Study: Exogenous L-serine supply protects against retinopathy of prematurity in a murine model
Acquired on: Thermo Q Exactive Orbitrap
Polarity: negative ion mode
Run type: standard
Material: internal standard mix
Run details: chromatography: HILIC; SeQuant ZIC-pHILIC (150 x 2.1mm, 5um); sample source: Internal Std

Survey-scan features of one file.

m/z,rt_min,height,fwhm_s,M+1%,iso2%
147.0549,1.73,3.8e4,150,-,-
243.0986,1.75,9.8e4,138,-,-
201.0879,1.75,6.2e4,86,-,-
239.1037,1.75,5.8e4,179,-,-
223.0724,1.75,4.8e4,101,-,-
224.0928,1.75,4.7e4,148,-,-
107.0349,1.77,5.6e6,128,-,-
198.0770,1.77,2.4e5,159,-,-
213.0880,1.77,1.8e5,186,14,-
210.0771,1.77,1.3e5,178,-,-
200.0927,1.77,1.2e5,161,16,-
228.0877,1.77,9.5e4,135,-,-
188.0927,1.77,7.6e4,140,-,-
255.0987,1.77,5.8e4,184,-,-
67.0289,1.77,4.8e4,29,-,-
242.1034,1.77,4.4e4,89,-,-
226.0721,1.77,3.9e4,53,-,-
122.0345,1.80,6.1e5,158,-,-
134.0345,1.80,4.6e5,161,6,-
68.0129,1.80,3.0e5,21,-,-
161.0453,1.80,1.9e5,173,-,-
161.0817,1.80,1.3e5,178,-,-
125.0342,1.80,1.3e5,43,-,-
97.0394,1.80,1.3e5,143,-,-
119.0236,1.80,1.2e5,123,-,-
164.0450,1.80,1.2e5,48,-,-
108.0553,1.80,1.2e5,176,-,-
133.0393,1.80,1.2e5,151,-,-
137.0341,1.80,1.1e5,12,-,-
152.0450,1.80,1.0e5,81,-,-
140.0450,1.80,9.0e4,12,-,-
150.0294,1.80,8.6e4,17,-,-
154.9409,1.80,7.9e4,191,-,-
193.0716,1.80,7.4e4,47,-,-
123.0185,1.80,7.3e4,12,-,-
94.0286,1.80,7.2e4,45,-,-
178.0607,1.80,7.2e4,76,-,-
176.0451,1.80,5.9e4,10,-,-
205.0717,1.80,5.8e4,106,-,-
177.0403,1.80,5.2e4,20,-,-
